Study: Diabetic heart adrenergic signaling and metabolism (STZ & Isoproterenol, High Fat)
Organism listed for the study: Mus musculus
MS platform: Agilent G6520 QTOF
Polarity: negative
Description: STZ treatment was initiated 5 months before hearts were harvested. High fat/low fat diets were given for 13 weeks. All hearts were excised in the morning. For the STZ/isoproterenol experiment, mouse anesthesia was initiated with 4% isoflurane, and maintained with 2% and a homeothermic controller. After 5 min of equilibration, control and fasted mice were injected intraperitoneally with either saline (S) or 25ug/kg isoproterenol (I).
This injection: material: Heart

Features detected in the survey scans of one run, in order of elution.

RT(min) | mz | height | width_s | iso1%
22.74 | 174.062 | 9.0e2 | 18 | -
22.75 | 460.874 | 1.2e3 | 14 | -
22.75 | 334.958 | 1.0e3 | 7 | -
22.75 | 1040.037 | 9.2e2 | 131 | -
22.77 | 348.929 | 7.7e2 | 6 | -
22.77 | 167.977 | 7.1e2 | 10 | -
22.79 | 382.898 | 1.6e3 | 12 | -
22.79 | 150.972 | 1.4e3 | 7 | -
22.79 | 138.937 | 1.2e3 | 22 | -
22.79 | 188.956 | 1.1e3 | 10 | -
22.79 | 488.278 | 6.8e2 | 20 | -
22.80 | 228.947 | 1.3e3 | 9 | -
22.80 | 556.863 | 8.6e2 | 10 | -
22.80 | 235.917 | 7.9e2 | 7 | -
22.80 | 462.275 | 7.0e2 | 22 | -
22.82 | 480.888 | 9.5e2 | 11 | -
22.87 | 330.918 | 1.3e3 | 12 | -
22.89 | 442.868 | 9.9e2 | 22 | -
22.89 | 120.038 | 7.5e2 | 109 | -
22.89 | 316.887 | 7.1e2 | 32 | -
22.90 | 330.922 | 1.4e3 | 5 | -
22.90 | 447.274 | 1.1e3 | 50 | -
22.92 | 260.920 | 1.4e3 | 66 | -
22.97 | 276.933 | 9.6e2 | 6 | -
22.97 | 313.908 | 9.3e2 | 28 | -
22.97 | 412.824 | 7.2e2 | 9 | -
23.00 | 473.283 | 6.8e2 | 9 | -
23.02 | 289.910 | 1.1e3 | 41 | -
23.02 | 463.272 | 9.4e2 | 17 | -
23.04 | 247.048 | 1.4e3 | 36 | -
23.04 | 134.897 | 1.0e3 | 82 | -
23.05 | 380.903 | 1.0e3 | 21 | -
23.05 | 253.021 | 6.9e2 | 17 | -
23.08 | 316.890 | 7.2e2 | 5 | -
23.10 | 216.915 | 8.2e2 | 44 | -
23.13 | 255.238 | 7.4e2 | 7 | -
23.13 | 711.944 | 7.2e2 | 49 | -
23.13 | 254.958 | 7.1e2 | 9 | -
23.17 | 501.266 | 6.9e2 | 68 | -
23.18 | 959.974 | 8.7e2 | 50 | -
23.18 | 325.020 | 7.7e2 | 27 | -
23.18 | 991.952 | 7.0e2 | 90 | -
23.18 | 477.267 | 7.0e2 | 26 | -
23.22 | 370.871 | 1.5e3 | 109 | -
23.22 | 276.934 | 9.4e2 | 12 | -
23.23 | 691.976 | 9.8e2 | 89 | -
23.23 | 176.978 | 7.2e2 | 16 | -
23.25 | 188.940 | 8.4e2 | 63 | -
23.25 | 365.891 | 8.2e2 | 69 | -
23.27 | 449.289 | 8.8e2 | 10 | -
23.27 | 134.972 | 7.2e2 | 64 | -
23.28 | 230.918 | 1.2e3 | 52 | -
23.32 | 275.221 | 1.1e3 | 90 | -
23.32 | 463.272 | 9.5e2 | 43 | -
23.32 | 152.941 | 8.1e2 | 15 | -
23.32 | 141.018 | 7.1e2 | 35 | -
23.33 | 209.936 | 1.3e3 | 159 | -
23.33 | 247.045 | 1.1e3 | 16 | -
23.33 | 276.930 | 1.1e3 | 8 | -
23.33 | 290.905 | 1.1e3 | 64 | -
23.33 | 176.981 | 8.9e2 | 6 | -
23.35 | 192.072 | 8.4e2 | 19 | -
23.37 | 439.877 | 9.0e2 | 89 | -
23.37 | 447.278 | 8.1e2 | 29 | -
23.37 | 254.961 | 7.1e2 | 25 | -
23.38 | 268.902 | 1.1e3 | 42 | -
23.38 | 177.042 | 8.6e2 | 38 | -
23.38 | 416.270 | 7.0e2 | 20 | -
23.43 | 578.816 | 7.2e2 | 79 | -
23.45 | 489.276 | 9.7e2 | 9 | -
23.47 | 276.933 | 9.7e2 | 8 | -
23.47 | 603.962 | 7.8e2 | 15 | -
23.48 | 233.048 | 1.3e3 | 8 | -
23.48 | 408.281 | 6.9e2 | 42 | -
23.50 | 264.010 | 1.1e3 | 17 | -
23.50 | 158.927 | 1.1e3 | 13 | -
23.50 | 195.906 | 8.6e2 | 15 | -
23.50 | 455.836 | 7.2e2 | 13 | -
23.52 | 514.953 | 1.1e3 | 17 | 41
23.52 | 247.050 | 1.0e3 | 7 | -
23.52 | 505.973 | 9.5e2 | 11 | -
23.52 | 428.839 | 9.0e2 | 10 | -
23.52 | 457.831 | 8.3e2 | 12 | -
23.52 | 594.778 | 7.7e2 | 22 | -
23.53 | 463.977 | 1.5e3 | 11 | -
23.53 | 525.981 | 1.4e3 | 11 | -
23.53 | 485.983 | 1.2e3 | 9 | -
23.53 | 176.915 | 1.2e3 | 10 | -
23.53 | 535.812 | 1.1e3 | 13 | -
23.53 | 483.984 | 1.1e3 | 11 | -
23.53 | 380.907 | 1.1e3 | 43 | -
23.55 | 581.976 | 1.5e3 | 10 | -
23.55 | 475.843 | 1.4e3 | 29 | -
23.55 | 346.057 | 1.4e3 | 9 | -
23.55 | 408.012 | 1.4e3 | 11 | -
23.55 | 469.986 | 1.4e3 | 14 | -
23.55 | 273.885 | 9.4e2 | 27 | -
23.55 | 430.837 | 7.9e2 | 24 | -
23.58 | 518.850 | 1.0e3 | 106 | -
23.58 | 476.841 | 9.5e2 | 42 | -
23.58 | 276.935 | 9.0e2 | 10 | -
23.58 | 473.848 | 7.8e2 | 23 | -
23.58 | 435.280 | 7.4e2 | 62 | -
23.58 | 536.809 | 7.3e2 | 25 | -
23.60 | 350.862 | 1.4e3 | 72 | -
23.60 | 208.071 | 7.9e2 | 77 | -
23.62 | 372.973 | 1.1e3 | 30 | -
23.63 | 247.046 | 1.1e3 | 5 | -
23.67 | 503.278 | 7.9e2 | 111 | -
23.70 | 428.843 | 6.9e2 | 5 | -
23.71 | 967.004 | 9.3e2 | 33 | -
23.71 | 473.846 | 7.4e2 | 9 | -
23.73 | 412.831 | 8.4e2 | 7 | -
23.75 | 366.992 | 1.3e3 | 12 | -
23.75 | 398.957 | 1.1e3 | 10 | -
23.75 | 376.944 | 7.3e2 | 9 | -
23.76 | 398.952 | 1.1e3 | 6 | -
23.76 | 438.950 | 7.4e2 | 12 | -
23.78 | 959.974 | 9.5e2 | 40 | -
23.78 | 132.932 | 6.9e2 | 52 | -
23.81 | 332.917 | 8.3e2 | 21 | -
23.81 | 390.253 | 6.9e2 | 52 | -
23.86 | 313.907 | 9.3e2 | 13 | -
23.86 | 477.273 | 7.2e2 | 13 | -
23.90 | 414.865 | 6.9e2 | 18 | -
23.91 | 268.902 | 1.1e3 | 35 | -
23.91 | 276.932 | 9.6e2 | 13 | -
23.93 | 463.271 | 7.1e2 | 15 | -
23.96 | 141.020 | 7.2e2 | 17 | -
23.98 | 235.923 | 7.1e2 | 31 | -
24.00 | 275.107 | 8.9e2 | 111 | -
24.00 | 283.265 | 7.4e2 | 84 | -
24.00 | 325.021 | 7.2e2 | 55 | -
24.03 | 254.963 | 7.7e2 | 8 | -
24.05 | 439.878 | 8.2e2 | 38 | -
24.05 | 254.959 | 7.5e2 | 25 | -
24.06 | 176.928 | 8.8e2 | 11 | -
24.06 | 177.041 | 8.1e2 | 50 | -
24.06 | 462.269 | 6.9e2 | 24 | -
24.10 | 603.963 | 6.9e2 | 21 | -
24.11 | 691.984 | 6.9e2 | 7 | -
24.15 | 316.889 | 7.5e2 | 7 | -
24.16 | 247.048 | 1.2e3 | 21 | -
24.16 | 98.953 | 6.8e2 | 33 | -
24.18 | 253.020 | 6.9e2 | 52 | -
24.20 | 176.921 | 8.7e2 | 10 | -
24.25 | 254.962 | 9.3e2 | 11 | -
24.25 | 500.840 | 9.2e2 | 95 | -
24.25 | 197.959 | 8.3e2 | 77 | -
24.26 | 233.041 | 1.6e3 | 11 | -
24.28 | 365.894 | 8.1e2 | 10 | -
24.30 | 137.937 | 9.1e2 | 26 | -
24.30 | 120.038 | 6.9e2 | 37 | -
24.31 | 134.973 | 8.9e2 | 15 | -
24.33 | 807.993 | 1.5e3 | 47 | -
24.33 | 290.905 | 1.2e3 | 41 | -
24.33 | 365.890 | 7.7e2 | 42 | -
24.34 | 289.910 | 1.2e3 | 19 | -
24.38 | 967.008 | 7.1e2 | 28 | -
24.39 | 442.869 | 1.1e3 | 111 | -
24.41 | 434.297 | 8.4e2 | 37 | -
24.44 | 254.959 | 8.5e2 | 40 | -
24.44 | 489.285 | 7.7e2 | 23 | -
24.48 | 268.902 | 1.1e3 | 32 | -
24.48 | 275.219 | 9.5e2 | 8 | -
24.49 | 447.276 | 9.0e2 | 47 | -
24.49 | 176.979 | 8.7e2 | 31 | -
24.53 | 216.918 | 8.6e2 | 69 | -
24.54 | 380.902 | 1.2e3 | 15 | 31
24.54 | 276.933 | 1.2e3 | 41 | -
24.54 | 197.958 | 6.8e2 | 15 | -
24.56 | 959.973 | 1.1e3 | 103 | -
24.56 | 691.976 | 9.3e2 | 35 | -
24.58 | 233.045 | 1.6e3 | 26 | -
24.59 | 332.916 | 9.5e2 | 20 | -
24.59 | 316.889 | 9.4e2 | 15 | -
24.63 | 850.131 | 1.1e3 | 15 | 37
24.63 | 380.906 | 9.8e2 | 31 | -
24.63 | 289.911 | 9.2e2 | 31 | -
24.63 | 134.969 | 7.1e2 | 14 | -
24.64 | 424.562 | 6.9e2 | 15 | -
24.66 | 434.290 | 7.9e2 | 14 | -
24.66 | 208.072 | 7.5e2 | 38 | -
24.68 | 313.906 | 8.1e2 | 11 | -
24.69 | 230.918 | 1.4e3 | 174 | -
24.69 | 798.091 | 9.4e2 | 19 | 37
24.69 | 290.908 | 8.3e2 | 5 | -
24.69 | 390.255 | 7.6e2 | 32 | -
24.69 | 603.959 | 7.3e2 | 33 | -
24.69 | 253.024 | 7.1e2 | 9 | -
24.71 | 138.939 | 1.2e3 | 24 | -
24.71 | 152.941 | 7.1e2 | 12 | -
24.73 | 255.233 | 7.4e2 | 22 | -
24.74 | 176.982 | 7.6e2 | 11 | -
24.76 | 247.045 | 1.2e3 | 43 | -
24.76 | 477.271 | 7.7e2 | 30 | -
24.78 | 362.054 | 1.0e3 | 9 | -
24.79 | 273.884 | 1.2e3 | 50 | -
24.79 | 158.926 | 1.1e3 | 17 | -
24.79 | 541.977 | 9.2e2 | 13 | -
